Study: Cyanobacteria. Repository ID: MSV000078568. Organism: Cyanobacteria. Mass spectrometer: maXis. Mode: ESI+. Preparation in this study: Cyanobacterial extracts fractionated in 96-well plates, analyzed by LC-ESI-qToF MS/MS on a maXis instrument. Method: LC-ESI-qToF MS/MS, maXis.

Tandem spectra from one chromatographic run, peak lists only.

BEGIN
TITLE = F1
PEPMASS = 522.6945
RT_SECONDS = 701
| mass/charge | rel. int. |
| ---: | ---: |
| 158.9643 | 161 |
| 208.0964 | 140 |
| 216.9263 | 140 |
| 226.9514 | 343 |
| 269.1178 | 196 |
| 270.3147 | 528 |
| 276.2309 | 157 |
| 286.1701 | 171 |
| 301.1733 | 133 |
| 304.8847 | 157 |
| 307.0948 | 147 |
| 333.7952 | 136 |
| 362.2254 | 147 |
| 384.2881 | 178 |
| 385.0959 | 140 |
| 388.8466 | 147 |
| 414.4021 | 136 |
| 442.5156 | 136 |
| 445.1229 | 147 |
| 449.2758 | 147 |
| 454.1813 | 150 |
| 456.8652 | 182 |
| 473.2600 | 196 |
| 476.9768 | 182 |
| 478.3074 | 140 |
| 490.2961 | 178 |
| 494.2870 | 147 |
| 505.7301 | 150 |
| 513.9246 | 154 |
| 517.9515 | 259 |
| 520.3134 | 140 |
| 520.3546 | 133 |
| 520.5839 | 1000 |
| 521.1715 | 143 |
END

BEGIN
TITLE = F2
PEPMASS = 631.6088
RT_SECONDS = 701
| mass/charge | rel. int. |
| ---: | ---: |
| 143.1032 | 97 |
| 156.9820 | 113 |
| 158.9641 | 442 |
| 217.1685 | 144 |
| 226.9523 | 1000 |
| 295.9665 | 102 |
| 301.1855 | 97 |
| 318.8689 | 99 |
| 320.2097 | 86 |
| 333.2719 | 90 |
| 362.9244 | 603 |
| 394.2117 | 129 |
| 430.9136 | 734 |
| 430.9810 | 138 |
| 431.9191 | 95 |
| 461.2776 | 104 |
| 462.6888 | 90 |
| 497.9877 | 90 |
| 498.8672 | 115 |
| 498.9103 | 113 |
| 510.5413 | 86 |
| 513.4196 | 84 |
| 525.8150 | 86 |
| 554.4598 | 84 |
| 566.9118 | 95 |
| 594.8823 | 88 |
| 596.5529 | 88 |
| 597.4036 | 99 |
| 602.1888 | 81 |
| 612.8604 | 115 |
| 620.5518 | 90 |
| 622.0217 | 102 |
| 628.4415 | 144 |
| 628.5844 | 97 |
| 628.7590 | 95 |
| 629.5395 | 165 |
END

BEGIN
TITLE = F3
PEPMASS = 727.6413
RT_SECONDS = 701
| mass/charge | rel. int. |
| ---: | ---: |
| 90.9771 | 201 |
| 161.1148 | 240 |
| 222.9773 | 191 |
| 226.9500 | 872 |
| 233.1176 | 216 |
| 278.8928 | 255 |
| 350.0375 | 284 |
| 362.9218 | 211 |
| 395.3463 | 201 |
| 401.2949 | 211 |
| 417.2788 | 230 |
| 422.8903 | 186 |
| 425.0903 | 186 |
| 427.8351 | 226 |
| 453.1346 | 211 |
| 466.3683 | 230 |
| 493.1155 | 196 |
| 496.3329 | 196 |
| 498.9072 | 235 |
| 520.8627 | 191 |
| 548.0969 | 191 |
| 575.8819 | 226 |
| 657.1416 | 201 |
| 685.4385 | 1000 |
| 686.4360 | 333 |
| 694.4366 | 230 |
| 700.5848 | 201 |
| 723.9543 | 201 |
| 724.7629 | 314 |
| 725.0254 | 186 |
| 725.7585 | 201 |
END

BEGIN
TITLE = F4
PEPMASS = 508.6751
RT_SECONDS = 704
| mass/charge | rel. int. |
| ---: | ---: |
| 158.9627 | 796 |
| 184.8901 | 459 |
| 226.9480 | 1000 |
| 232.9264 | 367 |
| 242.2772 | 367 |
| 254.2854 | 776 |
| 256.2965 | 418 |
| 257.3072 | 398 |
| 270.3179 | 898 |
| 284.3278 | 908 |
| 306.8963 | 378 |
| 316.8010 | 449 |
| 318.7945 | 367 |
| 322.3462 | 388 |
| 344.1586 | 429 |
| 355.2201 | 408 |
| 360.3201 | 306 |
| 371.1644 | 561 |
| 373.9484 | 418 |
| 393.0435 | 357 |
| 405.0186 | 469 |
| 437.2370 | 408 |
| 439.1616 | 531 |
| 441.2820 | 378 |
| 465.5611 | 388 |
| 465.9777 | 408 |
| 466.4245 | 480 |
| 466.4964 | 388 |
| 468.8274 | 367 |
| 500.2017 | 449 |
| 505.3457 | 388 |
| 506.2899 | 418 |
| 506.5357 | 286 |
| 506.5633 | 490 |
END

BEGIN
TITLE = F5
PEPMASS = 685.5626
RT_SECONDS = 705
| mass/charge | rel. int. |
| ---: | ---: |
| 158.9633 | 755 |
| 226.9509 | 1000 |
| 324.2132 | 422 |
| 332.8214 | 402 |
| 361.1732 | 471 |
| 362.9281 | 559 |
| 372.1647 | 431 |
| 383.2393 | 598 |
| 385.3221 | 500 |
| 408.2600 | 471 |
| 431.3980 | 412 |
| 498.8935 | 686 |
| 526.6408 | 441 |
| 540.8677 | 402 |
| 553.9535 | 402 |
| 557.2505 | 402 |
| 560.8495 | 451 |
| 591.8914 | 480 |
| 598.4152 | 520 |
| 619.4039 | 422 |
| 620.9102 | 422 |
| 636.8951 | 510 |
| 647.7795 | 490 |
| 651.0297 | 402 |
| 670.3047 | 402 |
| 675.2230 | 451 |
| 682.4985 | 422 |
| 683.4297 | 893 |
| 683.5580 | 912 |
| 683.6238 | 490 |
END

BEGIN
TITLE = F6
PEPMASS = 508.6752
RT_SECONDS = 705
| mass/charge | rel. int. |
| ---: | ---: |
| 158.9576 | 555 |
| 172.8659 | 444 |
| 226.9516 | 962 |
| 232.9989 | 592 |
| 236.9119 | 469 |
| 255.2905 | 543 |
| 256.2635 | 555 |
| 271.3155 | 740 |
| 286.3079 | 518 |
| 315.3644 | 543 |
| 362.9261 | 457 |
| 371.1618 | 1000 |
| 381.1349 | 568 |
| 439.1500 | 987 |
| 440.1328 | 457 |
| 441.3191 | 481 |
| 462.5045 | 457 |
| 464.4792 | 457 |
| 464.5135 | 555 |
| 465.5219 | 494 |
| 466.4973 | 395 |
| 469.3720 | 531 |
| 474.8235 | 481 |
| 494.3840 | 432 |
| 505.1885 | 555 |
| 505.3350 | 543 |
| 505.5016 | 864 |
| 506.5603 | 802 |
END

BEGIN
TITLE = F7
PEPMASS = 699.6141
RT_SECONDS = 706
| mass/charge | rel. int. |
| ---: | ---: |
| 158.9641 | 278 |
| 173.1537 | 59 |
| 216.9191 | 69 |
| 226.9505 | 1000 |
| 294.9391 | 62 |
| 295.9561 | 56 |
| 310.1075 | 97 |
| 311.2993 | 55 |
| 313.2867 | 62 |
| 340.3546 | 68 |
| 362.9302 | 107 |
| 363.9312 | 65 |
| 371.2545 | 113 |
| 430.9127 | 528 |
| 431.9185 | 67 |
| 452.3680 | 80 |
| 462.8854 | 75 |
| 488.8738 | 65 |
| 500.9266 | 64 |
| 566.8873 | 344 |
| 585.4418 | 59 |
| 609.4807 | 58 |
| 629.3774 | 58 |
| 631.4844 | 302 |
| 632.4915 | 273 |
| 633.4071 | 61 |
| 634.8755 | 221 |
| 649.8321 | 61 |
| 676.9665 | 56 |
| 680.7821 | 59 |
| 695.1336 | 61 |
| 696.4900 | 61 |
| 696.5560 | 65 |
| 696.6821 | 61 |
| 697.6534 | 74 |
| 697.7380 | 59 |
END

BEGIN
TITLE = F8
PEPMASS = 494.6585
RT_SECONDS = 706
| mass/charge | rel. int. |
| ---: | ---: |
| 139.0361 | 139 |
| 158.9619 | 165 |
| 226.9518 | 1000 |
| 232.1251 | 114 |
| 240.2681 | 116 |
| 242.2887 | 148 |
| 243.2862 | 131 |
| 256.2993 | 125 |
| 268.2957 | 125 |
| 270.3127 | 256 |
| 271.3141 | 159 |
| 323.7728 | 122 |
| 347.2213 | 119 |
| 354.8223 | 139 |
| 357.1430 | 125 |
| 357.2589 | 156 |
| 362.7973 | 114 |
| 362.9233 | 264 |
| 378.9434 | 111 |
| 415.1434 | 136 |
| 438.2356 | 108 |
| 445.7567 | 142 |
| 447.7672 | 114 |
| 457.3414 | 116 |
| 458.9726 | 125 |
| 476.3814 | 131 |
| 478.4856 | 125 |
| 485.5273 | 105 |
| 491.5391 | 114 |
| 492.2717 | 111 |
| 492.6735 | 136 |
| 493.0048 | 176 |
END

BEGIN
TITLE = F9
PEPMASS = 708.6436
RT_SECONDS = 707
| mass/charge | rel. int. |
| ---: | ---: |
| 226.9536 | 185 |
| 228.9530 | 61 |
| 294.9404 | 78 |
| 363.1669 | 45 |
| 363.9275 | 60 |
| 371.1751 | 47 |
| 383.1406 | 92 |
| 410.2606 | 59 |
| 439.2019 | 269 |
| 439.2609 | 54 |
| 440.2029 | 82 |
| 442.2243 | 57 |
| 495.2656 | 990 |
| 496.2686 | 488 |
| 497.2679 | 155 |
| 540.8956 | 46 |
| 551.3283 | 568 |
| 552.3339 | 191 |
| 553.3361 | 108 |
| 566.9210 | 62 |
| 571.2736 | 49 |
| 575.1294 | 58 |
| 607.3889 | 272 |
| 609.4094 | 85 |
| 614.5804 | 50 |
| 642.4227 | 48 |
| 657.3963 | 50 |
| 663.1635 | 46 |
| 663.4497 | 1000 |
| 664.4597 | 337 |
| 665.4586 | 161 |
| 666.4547 | 71 |
| 669.4567 | 47 |
| 679.4539 | 48 |
| 705.4699 | 75 |
| 706.5262 | 48 |
END

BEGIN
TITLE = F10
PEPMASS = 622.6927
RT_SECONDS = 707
| mass/charge | rel. int. |
| ---: | ---: |
| 98.9899 | 77 |
| 112.0778 | 101 |
| 113.1314 | 89 |
| 146.1179 | 70 |
| 149.1326 | 75 |
| 158.0758 | 98 |
| 216.9250 | 89 |
| 225.0857 | 77 |
| 226.9537 | 77 |
| 239.2390 | 72 |
| 256.2707 | 92 |
| 265.2592 | 142 |
| 266.2854 | 96 |
| 269.2477 | 79 |
| 292.2687 | 75 |
| 293.2650 | 77 |
| 296.2163 | 79 |
| 310.2723 | 125 |
| 311.2700 | 134 |
| 311.2929 | 135 |
| 312.2838 | 72 |
| 321.1681 | 77 |
| 332.1467 | 91 |
| 340.2841 | 1000 |
| 340.3582 | 132 |
| 341.2909 | 272 |
| 342.2977 | 74 |
| 343.0075 | 96 |
| 359.3869 | 87 |
| 381.1194 | 70 |
| 519.3650 | 70 |
| 561.2832 | 99 |
| 582.3168 | 79 |
| 619.4286 | 87 |
| 620.5138 | 77 |
| 620.8955 | 94 |
END

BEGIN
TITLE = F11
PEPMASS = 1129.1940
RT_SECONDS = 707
| mass/charge | rel. int. |
| ---: | ---: |
| 214.9223 | 35 |
| 226.9487 | 135 |
| 228.9560 | 34 |
| 238.2460 | 46 |
| 242.9260 | 38 |
| 294.9370 | 71 |
| 311.9288 | 43 |
| 326.0574 | 35 |
| 329.6782 | 36 |
| 340.4182 | 48 |
| 362.9337 | 46 |
| 369.0622 | 42 |
| 430.9138 | 121 |
| 447.8976 | 35 |
| 448.0028 | 48 |
| 451.2811 | 36 |
| 466.5349 | 1000 |
| 467.5392 | 335 |
| 468.5336 | 170 |
| 469.3893 | 38 |
| 469.7990 | 33 |
| 471.3398 | 33 |
| 498.9146 | 86 |
| 540.9048 | 40 |
| 620.8062 | 36 |
| 634.8917 | 38 |
| 663.4351 | 41 |
| 677.9713 | 38 |
| 686.4315 | 36 |
| 713.0791 | 35 |
| 732.9490 | 39 |
| 808.7354 | 46 |
| 853.7986 | 41 |
| 854.3685 | 46 |
| 991.8127 | 51 |
| 1102.1188 | 38 |
END

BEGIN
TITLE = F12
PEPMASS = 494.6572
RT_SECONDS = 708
| mass/charge | rel. int. |
| ---: | ---: |
| 158.9643 | 165 |
| 159.9651 | 93 |
| 200.2131 | 93 |
| 222.9906 | 100 |
| 226.0449 | 119 |
| 226.9485 | 1000 |
| 234.9011 | 78 |
| 240.2742 | 97 |
| 242.2856 | 93 |
| 243.8745 | 106 |
| 270.3151 | 110 |
| 271.3221 | 102 |
| 276.8032 | 85 |
| 288.9299 | 78 |
| 320.0636 | 119 |
| 322.3851 | 108 |
| 326.1292 | 83 |
| 351.0879 | 76 |
| 351.1998 | 80 |
| 359.0022 | 104 |
| 362.9282 | 333 |
| 395.8131 | 76 |
| 399.1532 | 93 |
| 399.7099 | 78 |
| 429.3219 | 87 |
| 448.1755 | 95 |
| 453.9309 | 83 |
| 457.1372 | 89 |
| 461.3670 | 78 |
| 466.9827 | 104 |
| 467.7440 | 89 |
| 471.7892 | 100 |
| 491.5126 | 87 |
| 492.5620 | 114 |
END

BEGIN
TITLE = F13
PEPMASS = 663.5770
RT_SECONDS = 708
| mass/charge | rel. int. |
| ---: | ---: |
| 158.9634 | 270 |
| 179.1135 | 82 |
| 184.8872 | 120 |
| 226.9497 | 215 |
| 229.1578 | 90 |
| 251.0470 | 84 |
| 254.8756 | 99 |
| 283.2592 | 82 |
| 294.9423 | 137 |
| 307.1063 | 157 |
| 327.0695 | 165 |
| 362.9258 | 333 |
| 383.1370 | 144 |
| 384.1344 | 122 |
| 430.9148 | 84 |
| 430.9643 | 81 |
| 439.2038 | 549 |
| 440.2031 | 170 |
| 441.2057 | 118 |
| 455.8406 | 84 |
| 456.8522 | 94 |
| 459.1516 | 88 |
| 494.2646 | 94 |
| 495.2669 | 1000 |
| 496.2693 | 296 |
| 524.8451 | 88 |
| 536.4393 | 112 |
| 538.8290 | 88 |
| 551.3298 | 144 |
| 552.3241 | 148 |
| 607.3361 | 96 |
| 607.3909 | 438 |
| 608.3935 | 185 |
| 635.7228 | 107 |
| 659.3925 | 96 |
| 661.4554 | 214 |
END

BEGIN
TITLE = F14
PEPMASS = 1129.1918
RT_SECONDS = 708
| mass/charge | rel. int. |
| ---: | ---: |
| 117.0912 | 42 |
| 146.1227 | 43 |
| 148.0024 | 34 |
| 226.9491 | 75 |
| 292.8051 | 32 |
| 339.0869 | 35 |
| 362.9265 | 61 |
| 402.9545 | 33 |
| 409.1893 | 31 |
| 412.9167 | 31 |
| 430.9808 | 37 |
| 450.4446 | 40 |
| 463.3051 | 34 |
| 465.3116 | 32 |
| 466.5332 | 1000 |
| 467.5350 | 462 |
| 468.2778 | 34 |
| 468.5440 | 81 |
| 469.2816 | 61 |
| 469.3322 | 31 |
| 514.8720 | 31 |
| 634.8777 | 44 |
| 646.3169 | 41 |
| 685.4376 | 58 |
| 686.4331 | 55 |
| 702.8536 | 45 |
| 854.8047 | 30 |
| 855.6892 | 30 |
| 872.8513 | 38 |
| 939.8947 | 35 |
| 941.7072 | 39 |
| 944.5180 | 34 |
| 991.8167 | 45 |
| 1000.4051 | 32 |
| 1008.8243 | 30 |
| 1090.9968 | 30 |
END

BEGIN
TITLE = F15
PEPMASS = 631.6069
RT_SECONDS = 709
| mass/charge | rel. int. |
| ---: | ---: |
| 90.9770 | 56 |
| 140.9524 | 70 |
| 146.1155 | 47 |
| 150.8334 | 57 |
| 158.9650 | 360 |
| 163.1161 | 49 |
| 193.1923 | 49 |
| 226.9515 | 682 |
| 270.1762 | 59 |
| 294.9373 | 90 |
| 301.6828 | 85 |
| 313.2696 | 50 |
| 317.2054 | 66 |
| 337.8496 | 47 |
| 362.8010 | 45 |
| 362.9265 | 378 |
| 363.9301 | 51 |
| 420.8752 | 46 |
| 425.8858 | 47 |
| 430.9148 | 406 |
| 431.9314 | 49 |
| 448.1502 | 51 |
| 461.5081 | 76 |
| 495.1276 | 52 |
| 495.9470 | 45 |
| 498.8896 | 45 |
| 499.9297 | 54 |
| 530.3184 | 51 |
| 554.8812 | 52 |
| 571.3069 | 49 |
| 571.6208 | 54 |
| 572.0205 | 60 |
| 587.4464 | 59 |
| 599.3745 | 45 |
| 628.4650 | 54 |
| 629.4730 | 1000 |
END

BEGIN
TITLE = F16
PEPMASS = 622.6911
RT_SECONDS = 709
| mass/charge | rel. int. |
| ---: | ---: |
| 100.0359 | 95 |
| 132.9870 | 113 |
| 149.0184 | 83 |
| 158.9626 | 115 |
| 226.9527 | 223 |
| 247.2419 | 193 |
| 248.2472 | 85 |
| 274.2600 | 99 |
| 282.3145 | 127 |
| 292.2566 | 93 |
| 294.2778 | 197 |
| 303.8119 | 91 |
| 310.2739 | 274 |
| 312.2950 | 103 |
| 312.3260 | 83 |
| 323.3218 | 109 |
| 340.2845 | 1000 |
| 340.3583 | 111 |
| 341.2903 | 197 |
| 342.2893 | 81 |
| 358.3670 | 91 |
| 362.9299 | 157 |
| 368.9704 | 81 |
| 420.8818 | 143 |
| 475.9299 | 89 |
| 488.9233 | 83 |
| 499.3559 | 97 |
| 502.8791 | 89 |
| 522.5803 | 81 |
| 538.5243 | 113 |
| 554.9797 | 99 |
| 565.5621 | 83 |
| 579.3677 | 91 |
| 585.1290 | 83 |
| 619.4189 | 99 |
| 620.6514 | 125 |
END

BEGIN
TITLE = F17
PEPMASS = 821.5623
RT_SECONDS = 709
| mass/charge | rel. int. |
| ---: | ---: |
| 146.9971 | 48 |
| 157.0783 | 51 |
| 158.9641 | 52 |
| 159.9727 | 51 |
| 161.1053 | 68 |
| 162.1144 | 46 |
| 162.1620 | 50 |
| 163.1252 | 69 |
| 164.1061 | 47 |
| 213.1205 | 49 |
| 226.9522 | 148 |
| 265.1470 | 73 |
| 299.1480 | 57 |
| 301.2061 | 47 |
| 430.9148 | 51 |
| 453.3250 | 52 |
| 488.8475 | 50 |
| 491.8215 | 59 |
| 498.9008 | 61 |
| 585.5045 | 49 |
| 593.3911 | 46 |
| 634.8737 | 60 |
| 635.4169 | 46 |
| 658.9430 | 50 |
| 685.4343 | 1000 |
| 686.4363 | 263 |
| 687.4365 | 72 |
| 688.4493 | 63 |
| 748.2836 | 52 |
| 753.4086 | 59 |
| 772.0200 | 47 |
| 783.5008 | 46 |
| 786.5446 | 60 |
| 805.3043 | 47 |
| 819.5506 | 94 |
| 819.8065 | 53 |
END

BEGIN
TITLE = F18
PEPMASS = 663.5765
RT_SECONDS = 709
| mass/charge | rel. int. |
| ---: | ---: |
| 107.9209 | 52 |
| 157.1015 | 58 |
| 158.9621 | 105 |
| 164.1442 | 61 |
| 216.9190 | 53 |
| 226.9499 | 166 |
| 311.2951 | 129 |
| 327.0782 | 165 |
| 362.9256 | 299 |
| 363.9196 | 53 |
| 364.9376 | 55 |
| 377.0978 | 58 |
| 383.1377 | 271 |
| 389.9601 | 57 |
| 420.8831 | 58 |
| 430.9123 | 93 |
| 439.2012 | 719 |
| 440.1991 | 312 |
| 493.5567 | 53 |
| 495.2643 | 1000 |
| 496.2690 | 409 |
| 497.2693 | 76 |
| 498.8963 | 72 |
| 520.8257 | 62 |
| 535.4070 | 70 |
| 550.7499 | 60 |
| 551.3278 | 129 |
| 552.3347 | 89 |
| 553.3445 | 58 |
| 578.3858 | 68 |
| 582.3868 | 53 |
| 607.3893 | 510 |
| 608.3896 | 94 |
| 660.4878 | 94 |
| 660.6342 | 58 |
| 661.4532 | 89 |
END

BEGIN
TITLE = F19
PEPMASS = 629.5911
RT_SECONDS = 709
| mass/charge | rel. int. |
| ---: | ---: |
| 101.0994 | 468 |
| 135.0761 | 259 |
| 137.1095 | 331 |
| 146.1164 | 374 |
| 146.1346 | 403 |
| 147.1201 | 338 |
| 158.9622 | 806 |
| 213.1958 | 324 |
| 226.9506 | 1000 |
| 242.1529 | 252 |
| 270.9746 | 324 |
| 285.0802 | 259 |
| 317.2061 | 252 |
| 318.2115 | 281 |
| 322.3206 | 309 |
| 326.9308 | 252 |
| 341.3620 | 316 |
| 362.9270 | 913 |
| 371.8613 | 288 |
| 373.2401 | 309 |
| 375.2493 | 367 |
| 393.2084 | 316 |
| 422.8733 | 288 |
| 430.9095 | 432 |
| 490.7802 | 252 |
| 559.5399 | 374 |
| 585.3692 | 252 |
| 588.5604 | 259 |
| 606.3699 | 367 |
| 614.2494 | 324 |
| 626.4870 | 187 |
| 626.6466 | 273 |
| 627.3594 | 389 |
| 627.4666 | 281 |
END

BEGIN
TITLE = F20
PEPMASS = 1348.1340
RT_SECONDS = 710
| mass/charge | rel. int. |
| ---: | ---: |
| 158.9641 | 54 |
| 185.0846 | 33 |
| 226.9498 | 38 |
| 290.1891 | 27 |
| 362.9266 | 38 |
| 430.9102 | 51 |
| 486.3515 | 34 |
| 486.8343 | 27 |
| 498.8920 | 34 |
| 500.9034 | 28 |
| 544.9100 | 29 |
| 634.8838 | 39 |
| 670.7577 | 29 |
| 685.2485 | 28 |
| 685.3578 | 29 |
| 685.4348 | 1000 |
| 686.4380 | 452 |
| 687.4393 | 241 |
| 687.5229 | 38 |
| 688.4503 | 75 |
| 688.7582 | 27 |
| 689.4521 | 27 |
| 689.4918 | 27 |
| 727.4749 | 29 |
| 775.5395 | 30 |
| 831.7045 | 27 |
| 967.4205 | 34 |
| 974.8488 | 34 |
| 1011.7516 | 40 |
| 1013.7906 | 39 |
| 1021.9413 | 35 |
| 1042.8274 | 28 |
| 1054.6771 | 27 |
| 1213.6439 | 34 |
| 1322.2180 | 36 |
| 1343.6914 | 33 |
END

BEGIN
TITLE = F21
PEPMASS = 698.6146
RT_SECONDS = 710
| mass/charge | rel. int. |
| ---: | ---: |
| 158.9635 | 227 |
| 217.0890 | 94 |
| 226.8891 | 78 |
| 226.9513 | 1000 |
| 294.9367 | 86 |
| 352.8981 | 78 |
| 362.9230 | 265 |
| 363.9272 | 78 |
| 396.8942 | 80 |
| 413.3167 | 86 |
| 419.7572 | 86 |
| 429.2803 | 133 |
| 430.9161 | 469 |
| 462.9065 | 90 |
| 498.8977 | 129 |
| 506.6695 | 96 |
| 526.8916 | 78 |
| 542.4372 | 86 |
| 566.8842 | 273 |
| 567.3090 | 100 |
| 611.8994 | 80 |
| 629.4760 | 267 |
| 630.4812 | 222 |
| 631.5965 | 80 |
| 633.9727 | 78 |
| 634.8629 | 82 |
| 641.4039 | 90 |
| 663.4909 | 112 |
| 664.4619 | 78 |
| 665.4523 | 90 |
| 680.1588 | 106 |
| 680.9945 | 78 |
| 682.4959 | 86 |
| 695.5032 | 90 |
| 697.0335 | 98 |
| 697.0860 | 80 |
END

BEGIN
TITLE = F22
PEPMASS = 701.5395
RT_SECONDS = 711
| mass/charge | rel. int. |
| ---: | ---: |
| 89.8795 | 79 |
| 96.0621 | 111 |
| 156.9828 | 85 |
| 158.9631 | 321 |
| 195.8421 | 111 |
| 226.9507 | 904 |
| 235.9051 | 91 |
| 294.9351 | 160 |
| 295.9351 | 94 |
| 317.2040 | 81 |
| 319.1916 | 94 |
| 340.1718 | 96 |
| 362.9254 | 494 |
| 363.9423 | 83 |
| 364.9259 | 81 |
| 422.8690 | 79 |
| 429.9234 | 91 |
| 430.9145 | 1000 |
| 472.9301 | 79 |
| 498.8980 | 219 |
| 566.8940 | 285 |
| 566.9628 | 87 |
| 604.3868 | 87 |
| 617.4634 | 92 |
| 630.5901 | 87 |
| 634.8795 | 200 |
| 644.2285 | 85 |
| 660.0150 | 89 |
| 669.4747 | 89 |
| 685.4294 | 111 |
| 686.4459 | 125 |
| 689.7556 | 119 |
| 698.4887 | 328 |
| 698.9913 | 289 |
| 699.4846 | 81 |
| 699.9918 | 94 |
END

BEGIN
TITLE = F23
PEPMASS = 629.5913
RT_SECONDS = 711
| mass/charge | rel. int. |
| ---: | ---: |
| 145.9302 | 250 |
| 146.1153 | 232 |
| 158.9699 | 311 |
| 182.8930 | 244 |
| 221.2214 | 244 |
| 226.9550 | 1000 |
| 317.2040 | 262 |
| 318.2112 | 360 |
| 320.2219 | 232 |
| 323.3214 | 360 |
| 325.2670 | 244 |
| 357.1411 | 207 |
| 358.1389 | 213 |
| 358.2104 | 213 |
| 362.9216 | 555 |
| 371.1631 | 250 |
| 373.2274 | 213 |
| 374.2361 | 250 |
| 408.2675 | 268 |
| 430.9132 | 226 |
| 458.8653 | 220 |
| 461.0203 | 220 |
| 498.9002 | 323 |
| 559.5170 | 207 |
| 566.9012 | 281 |
| 567.3655 | 238 |
| 583.2814 | 220 |
| 591.4840 | 232 |
| 611.5742 | 256 |
| 617.8294 | 335 |
| 625.5339 | 256 |
| 626.3503 | 238 |
| 626.5851 | 293 |
| 627.5161 | 268 |
END

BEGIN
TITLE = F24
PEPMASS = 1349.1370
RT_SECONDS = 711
| mass/charge | rel. int. |
| ---: | ---: |
| 226.9487 | 58 |
| 362.9290 | 30 |
| 384.4355 | 28 |
| 408.9190 | 31 |
| 430.9372 | 33 |
| 460.9348 | 29 |
| 465.2251 | 25 |
| 496.9438 | 26 |
| 500.9126 | 26 |
| 566.8811 | 35 |
| 567.9344 | 30 |
| 579.3429 | 33 |
| 634.8766 | 25 |
| 685.4341 | 1000 |
| 686.4363 | 386 |
| 687.4431 | 95 |
| 688.4343 | 36 |
| 689.5831 | 44 |
| 703.4735 | 36 |
| 726.4518 | 26 |
| 749.7800 | 32 |
| 770.8473 | 26 |
| 801.5696 | 29 |
| 823.6899 | 26 |
| 859.5103 | 25 |
| 885.4870 | 25 |
| 906.8104 | 30 |
| 946.4316 | 26 |
| 1035.7260 | 28 |
| 1105.8193 | 30 |
| 1130.2622 | 29 |
| 1142.6848 | 26 |
| 1143.7949 | 27 |
| 1178.7788 | 29 |
| 1327.2793 | 26 |
| 1347.1281 | 30 |
END

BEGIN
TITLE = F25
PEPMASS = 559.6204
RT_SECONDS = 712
| mass/charge | rel. int. |
| ---: | ---: |
| 77.0866 | 650 |
| 158.9645 | 700 |
| 173.1460 | 799 |
| 207.9529 | 716 |
| 218.9225 | 817 |
| 226.9545 | 950 |
| 233.1814 | 716 |
| 238.2615 | 783 |
| 261.1545 | 700 |
| 305.2113 | 716 |
| 312.2980 | 817 |
| 348.8659 | 600 |
| 349.3604 | 900 |
| 352.8977 | 1000 |
| 357.1537 | 783 |
| 424.9509 | 633 |
| 430.8984 | 583 |
| 488.8753 | 567 |
| 490.1288 | 650 |
| 529.8286 | 900 |
| 538.5061 | 817 |
| 539.7858 | 617 |
| 556.5531 | 700 |
| 557.3643 | 467 |
| 557.4285 | 733 |
| 557.4836 | 467 |
END

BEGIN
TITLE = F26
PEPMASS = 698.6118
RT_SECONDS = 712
| mass/charge | rel. int. |
| ---: | ---: |
| 158.9632 | 188 |
| 198.9595 | 88 |
| 226.1139 | 82 |
| 226.9513 | 1000 |
| 227.9615 | 63 |
| 245.1160 | 66 |
| 245.8361 | 74 |
| 259.1373 | 88 |
| 292.9619 | 57 |
| 294.9413 | 166 |
| 311.2975 | 146 |
| 361.8468 | 58 |
| 362.9239 | 253 |
| 364.9190 | 61 |
| 365.2612 | 69 |
| 408.3045 | 58 |
| 422.8780 | 63 |
| 430.3286 | 60 |
| 430.9122 | 223 |
| 498.9094 | 100 |
| 559.5078 | 69 |
| 561.0902 | 57 |
| 566.8876 | 358 |
| 597.3939 | 69 |
| 621.8431 | 60 |
| 629.4724 | 179 |
| 630.4811 | 94 |
| 631.4701 | 89 |
| 631.5034 | 113 |
| 631.5760 | 66 |
| 634.4295 | 61 |
| 664.4249 | 82 |
| 685.4317 | 69 |
| 695.5696 | 68 |
| 695.7060 | 80 |
| 696.9844 | 104 |
END

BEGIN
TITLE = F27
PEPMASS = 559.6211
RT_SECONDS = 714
| mass/charge | rel. int. |
| ---: | ---: |
| 146.1206 | 464 |
| 158.9704 | 371 |
| 216.9225 | 423 |
| 219.1024 | 515 |
| 226.9557 | 371 |
| 227.9520 | 371 |
| 241.1266 | 361 |
| 282.2760 | 371 |
| 289.9120 | 546 |
| 294.9341 | 464 |
| 330.8539 | 443 |
| 339.0765 | 546 |
| 352.9005 | 474 |
| 354.9691 | 412 |
| 357.1484 | 845 |
| 358.9275 | 453 |
| 362.9211 | 484 |
| 389.3366 | 526 |
| 441.8844 | 464 |
| 471.4314 | 412 |
| 523.2137 | 464 |
| 526.3268 | 1000 |
| 532.4752 | 402 |
| 541.4983 | 557 |
| 556.3314 | 412 |
| 556.4441 | 402 |
| 557.3691 | 423 |
| 557.4432 | 855 |
| 557.5025 | 484 |
END

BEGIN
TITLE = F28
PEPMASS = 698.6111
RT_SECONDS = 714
| mass/charge | rel. int. |
| ---: | ---: |
| 158.9650 | 115 |
| 176.1332 | 61 |
| 179.0671 | 84 |
| 215.1590 | 61 |
| 218.1268 | 82 |
| 219.1436 | 57 |
| 226.9517 | 1000 |
| 259.1298 | 60 |
| 288.8831 | 90 |
| 289.9019 | 66 |
| 294.9477 | 63 |
| 301.1617 | 55 |
| 322.2143 | 79 |
| 329.2707 | 61 |
| 362.9243 | 233 |
| 373.2372 | 67 |
| 420.0600 | 79 |
| 430.9144 | 272 |
| 433.2689 | 57 |
| 465.3983 | 58 |
| 482.8925 | 63 |
| 496.9232 | 61 |
| 498.8961 | 111 |
| 523.4641 | 55 |
| 540.4657 | 58 |
| 566.8877 | 157 |
| 628.6351 | 55 |
| 629.4762 | 175 |
| 631.4806 | 88 |
| 635.4732 | 55 |
| 651.5291 | 60 |
| 658.1323 | 76 |
| 682.7109 | 82 |
| 696.0127 | 69 |
| 696.4366 | 60 |
| 696.9670 | 66 |
END

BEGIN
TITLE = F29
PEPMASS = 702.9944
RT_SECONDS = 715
| mass/charge | rel. int. |
| ---: | ---: |
| 150.0402 | 47 |
| 158.9643 | 332 |
| 160.9657 | 46 |
| 214.9864 | 48 |
| 226.9501 | 771 |
| 262.2455 | 52 |
| 294.9390 | 59 |
| 362.9268 | 399 |
| 363.9236 | 90 |
| 420.2712 | 44 |
| 430.9132 | 1000 |
| 431.9256 | 125 |
| 466.5286 | 44 |
| 495.2641 | 130 |
| 498.9017 | 222 |
| 499.0313 | 47 |
| 499.9006 | 73 |
| 566.8862 | 236 |
| 567.8871 | 45 |
| 569.0263 | 43 |
| 570.9359 | 51 |
| 634.7749 | 44 |
| 639.4053 | 55 |
| 651.4443 | 79 |
| 663.4489 | 122 |
| 666.8372 | 45 |
| 670.0008 | 54 |
| 672.4288 | 44 |
| 681.2079 | 51 |
| 699.0049 | 50 |
| 699.2526 | 50 |
| 699.4955 | 180 |
| 699.6321 | 57 |
| 699.9934 | 85 |
| 700.4707 | 44 |
| 701.4014 | 188 |
END

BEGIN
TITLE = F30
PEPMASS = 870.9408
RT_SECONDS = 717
| mass/charge | rel. int. |
| ---: | ---: |
| 114.0006 | 110 |
| 158.9624 | 108 |
| 200.9512 | 116 |
| 226.9511 | 1000 |
| 242.9275 | 96 |
| 243.9520 | 96 |
| 264.1817 | 92 |
| 294.9355 | 96 |
| 314.2309 | 108 |
| 327.2149 | 98 |
| 329.2433 | 77 |
| 362.0317 | 92 |
| 362.9310 | 271 |
| 379.2374 | 88 |
| 391.2971 | 73 |
| 420.8899 | 81 |
| 430.9168 | 306 |
| 441.3354 | 73 |
| 454.1679 | 73 |
| 475.3348 | 108 |
| 496.9218 | 90 |
| 498.8994 | 222 |
| 530.0201 | 94 |
| 557.0622 | 94 |
| 566.8891 | 308 |
| 685.4358 | 94 |
| 737.5286 | 75 |
| 776.5037 | 84 |
| 791.6580 | 98 |
| 825.8788 | 84 |
| 830.4424 | 84 |
| 845.0528 | 79 |
| 856.3694 | 79 |
| 867.5645 | 130 |
| 868.1188 | 90 |
| 868.5468 | 96 |
END
